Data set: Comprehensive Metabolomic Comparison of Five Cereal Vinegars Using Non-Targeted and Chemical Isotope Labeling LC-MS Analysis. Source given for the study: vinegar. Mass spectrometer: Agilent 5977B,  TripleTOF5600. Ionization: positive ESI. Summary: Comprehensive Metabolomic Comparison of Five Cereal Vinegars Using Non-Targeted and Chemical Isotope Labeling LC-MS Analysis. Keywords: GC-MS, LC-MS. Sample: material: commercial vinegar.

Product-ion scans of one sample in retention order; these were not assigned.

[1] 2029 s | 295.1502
[
67.0579 0.13
81.0699 0.09
91.0558 0.68
93.0686 0.29
154.0819 0.50
199.0329 1.00
201.0456 0.37
]

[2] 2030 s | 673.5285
[
89.0615 0.56
133.0902 0.07
177.1028 0.31
416.2593 0.59
459.2560 0.25
459.2859 0.87
460.2561 1.00
460.2849 0.50
627.6606 0.15
]

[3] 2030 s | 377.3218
[
165.0773 0.15
347.1754 0.58
362.1771 0.07
362.1984 1.00
]

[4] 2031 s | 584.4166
[
89.0596 0.18
133.0788 0.02
133.0837 0.19
133.0940 0.05
177.1166 0.55
327.1975 0.16
371.2252 1.00
584.4225 0.26
]

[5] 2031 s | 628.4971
[
89.0614 0.15
133.0845 0.15
177.1154 0.28
415.2538 1.00
628.4883 0.89
]

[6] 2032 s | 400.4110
[
57.0728 0.05
60.0517 0.25
95.0869 0.25
355.0992 0.12
364.3875 0.73
382.3973 1.00
382.4176 0.25
]

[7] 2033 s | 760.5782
[
281.0474 0.41
283.0585 0.08
760.5792 1.00
]

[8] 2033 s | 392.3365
[
121.0344 0.05
149.0213 1.00
150.0274 0.71
167.0377 0.08
]

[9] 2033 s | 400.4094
[
57.0765 0.14
60.0467 0.20
67.0588 0.03
81.0743 0.23
95.0849 0.04
355.1071 0.21
382.3901 0.50
382.4128 1.00
400.4048 0.29
]

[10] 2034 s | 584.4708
[
89.0614 0.19
133.0867 0.23
177.1129 0.19
221.1370 0.09
283.1630 0.04
311.2997 0.06
327.1989 0.17
371.2271 1.00
567.4473 0.08
584.4678 0.91
]

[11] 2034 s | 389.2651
[
73.0493 0.47
74.0434 0.18
149.0194 0.17
248.9942 0.27
249.9964 0.22
266.9957 0.45
268.0005 1.00
281.0593 0.23
286.0116 0.29
356.0671 0.96
]

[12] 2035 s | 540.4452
[
89.0602 0.27
133.0876 0.29
177.1192 0.12
221.1376 0.06
256.2586 0.14
284.3007 0.06
311.2980 0.13
327.2014 1.00
507.0895 0.08
540.4429 0.53
]

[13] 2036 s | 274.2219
[
70.0653 0.06
77.0370 0.11
88.0724 0.06
95.0031 0.06
128.0646 0.06
171.0340 0.06
173.0546 0.12
183.0336 0.08
201.0450 1.00
256.2616 0.18
]

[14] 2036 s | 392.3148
[
71.0859 0.04
121.0283 0.06
149.0209 1.00
150.0248 0.61
359.0703 0.21
]

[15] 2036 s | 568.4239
[
288.1483 0.32
311.2788 1.00
]

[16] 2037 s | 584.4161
[
89.0609 0.20
133.0892 0.23
177.1102 0.40
221.1406 0.12
283.1917 0.07
371.2254 1.00
567.4561 0.20
]

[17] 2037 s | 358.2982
[
152.0592 1.00
341.0738 0.11
341.0920 0.17
341.1077 0.33
]

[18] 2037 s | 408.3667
[
57.0738 0.05
133.0893 0.58
149.0271 0.26
195.1205 1.00
195.1299 0.20
251.0459 0.68
]

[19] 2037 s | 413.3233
[
57.0722 0.04
301.1389 0.14
413.3175 1.00
]

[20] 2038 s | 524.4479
[
157.0946 0.03
283.1712 0.17
283.1914 0.04
524.4467 1.00
]

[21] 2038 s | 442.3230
[
55.0556 0.22
80.9501 0.26
163.1064 1.00
219.1678 0.22
285.1413 0.66
330.1050 0.53
357.1182 0.56
385.0994 0.58
386.1082 0.19
413.0754 0.80
]

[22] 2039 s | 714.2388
[
313.2739 0.07
413.2935 1.00
441.3337 0.17
551.4927 0.53
640.4273 0.42
651.5491 0.16
]

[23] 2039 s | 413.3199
[
83.0456 0.02
157.0646 0.05
301.1237 0.03
301.1489 0.13
413.3176 1.00
]

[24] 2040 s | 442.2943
[
107.0507 0.25
163.1133 0.25
191.1031 0.27
219.1694 0.19
285.1429 0.32
369.2151 0.06
385.1038 0.25
413.1031 0.39
424.3101 0.07
442.2980 1.00
]

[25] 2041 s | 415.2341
[
79.0564 0.05
91.0570 0.06
107.0827 0.09
115.0580 0.03
117.0638 0.02
119.0840 0.79
294.2579 0.02
295.1616 0.02
295.1884 1.00
]

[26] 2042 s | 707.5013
[
707.4325 0.05
707.4756 0.88
707.5033 1.00
707.5333 0.14
]

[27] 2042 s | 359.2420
[
81.0737 0.16
327.0609 0.98
342.0888 1.00
]

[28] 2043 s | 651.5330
[
219.2132 0.37
351.2870 0.47
395.3235 1.00
]

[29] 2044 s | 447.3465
[
149.0229 1.00
]

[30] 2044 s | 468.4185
[
81.0739 0.06
89.0638 0.02
107.0880 0.18
230.2513 0.17
450.4720 0.14
468.4152 1.00
]

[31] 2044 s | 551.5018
[
57.0718 0.13
135.1152 0.20
371.2950 1.00
419.3446 0.35
]

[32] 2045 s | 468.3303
[
81.0731 0.20
89.0640 0.43
95.0850 0.33
133.0846 0.26
135.1135 0.13
163.1521 0.15
381.2052 1.00
450.4590 0.97
]

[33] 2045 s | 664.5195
[
115.0861 0.12
215.0941 1.00
328.0789 0.41
496.2601 0.51
664.5256 0.88
]

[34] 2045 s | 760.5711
[
147.0613 0.06
177.1115 0.06
281.0486 0.23
329.2981 0.03
743.5274 0.17
743.5546 0.23
760.5620 1.00
]

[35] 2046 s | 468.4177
[
81.0719 0.02
91.0553 0.03
121.0998 0.03
212.2407 0.04
283.1749 0.08
468.4215 1.00
]

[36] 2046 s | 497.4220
[
83.0580 0.09
89.0611 0.38
90.0656 0.18
133.0872 0.38
134.0854 0.11
134.1042 0.14
177.1068 0.08
178.1112 0.21
283.1774 0.81
284.1812 1.00
]

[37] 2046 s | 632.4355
[
213.1185 0.10
369.1895 1.00
387.2213 0.41
441.3015 0.58
469.3770 0.60
]

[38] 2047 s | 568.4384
[
269.2462 1.00
283.2587 0.29
284.2928 0.22
311.2966 0.08
312.3320 0.15
522.3183 0.10
551.4050 0.10
568.4340 0.21
]

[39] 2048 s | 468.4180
[
81.0725 0.12
93.0717 0.03
107.0872 0.04
135.1182 0.10
468.4193 1.00
]

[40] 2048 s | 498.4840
[
89.0588 0.34
177.0748 0.09
256.2498 0.11
256.2660 0.71
256.2768 0.13
269.2491 1.00
283.1645 0.39
]

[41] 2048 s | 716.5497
[
73.0655 0.01
89.0619 0.04
133.0856 0.06
177.1237 0.02
250.2531 0.01
269.1482 0.02
503.3106 0.06
699.5122 0.17
699.5411 0.07
716.5435 1.00
]

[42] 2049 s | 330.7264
[
57.0755 0.08
70.0668 0.21
82.9429 0.20
98.9884 1.00
312.3282 0.74
312.3405 0.30
]

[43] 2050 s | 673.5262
[
89.0608 0.07
133.0838 0.06
330.2923 0.09
427.3196 0.43
656.4693 1.00
656.4962 0.80
656.5253 0.13
]

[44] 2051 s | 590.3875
[
239.2281 0.16
313.2784 0.25
317.1229 0.21
427.3022 0.77
427.3209 0.14
427.3491 0.14
441.3164 1.00
441.3438 0.22
573.4176 0.35
590.3923 0.64
]

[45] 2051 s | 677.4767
[
284.2617 0.56
359.2980 0.21
377.2996 1.00
377.3239 0.22
]

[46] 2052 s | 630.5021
[
69.0708 0.04
95.0787 0.03
133.0878 0.09
137.0908 0.02
184.8907 0.04
416.2767 0.06
613.4493 0.07
613.4711 0.07
630.4933 1.00
]

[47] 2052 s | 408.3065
[
81.0199 0.28
149.0231 0.19
178.1193 0.16
195.1232 0.11
221.1665 0.21
221.1758 0.32
250.1780 1.00
266.1779 0.15
362.2910 0.23
362.3125 0.12
]

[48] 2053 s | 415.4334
[
77.0368 0.08
103.0572 0.05
109.1006 0.11
119.0860 1.00
225.1624 0.07
295.1778 0.08
338.3576 0.09
397.4283 0.36
]

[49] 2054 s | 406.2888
[
218.0761 0.06
360.3203 1.00
406.2846 0.13
]

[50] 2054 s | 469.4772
[
212.2423 0.80
213.2451 1.00
284.2784 0.23
]

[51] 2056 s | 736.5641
[
255.2339 0.21
662.4733 1.00
]

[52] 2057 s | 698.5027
[
119.0808 0.23
281.0481 0.24
311.2955 0.50
385.2856 0.42
385.2981 0.28
425.2951 0.59
425.3329 0.73
439.3428 0.45
551.4832 1.00
551.5279 0.50
]

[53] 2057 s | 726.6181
[
119.0839 0.07
281.2408 0.70
453.3448 1.00
551.4897 0.32
551.5163 0.63
]

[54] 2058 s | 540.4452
[
57.0717 0.12
89.0617 0.24
133.0847 0.23
177.1141 0.15
256.2631 0.21
283.0524 0.14
284.2860 0.14
309.1873 0.15
327.1950 0.17
523.4220 1.00
]

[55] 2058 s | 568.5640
[
80.9480 0.04
255.2210 0.21
269.2452 0.14
283.2608 0.11
283.2750 0.02
284.2919 0.20
311.2922 0.27
568.5626 1.00
]

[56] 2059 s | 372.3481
[
73.0470 0.29
179.9625 0.18
223.9439 0.13
249.9921 0.16
251.9657 0.33
267.0046 0.14
268.0032 1.00
282.0493 0.44
356.0728 0.16
372.3507 0.25
]

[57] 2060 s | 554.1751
[
73.0490 0.12
207.0283 0.39
223.0638 0.33
265.0200 0.12
266.9985 0.48
281.0517 0.57
341.0258 0.06
355.0688 1.00
369.9256 0.09
371.1006 0.60
]

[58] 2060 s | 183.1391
[
56.9498 0.17
68.9407 0.11
77.0370 0.12
77.0405 0.18
80.9732 0.18
96.9329 0.20
98.9829 0.51
115.0543 1.00
140.0620 0.21
168.0666 0.49
]

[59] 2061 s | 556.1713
[
207.0361 0.24
223.0637 1.00
267.0014 0.27
267.9951 0.41
268.9991 0.21
281.0415 0.56
355.0569 0.47
357.0528 0.79
371.0950 0.32
538.3541 0.78
]

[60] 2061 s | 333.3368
[
91.0579 0.09
98.9842 0.03
109.1010 0.10
205.0660 0.04
333.3401 1.00
]
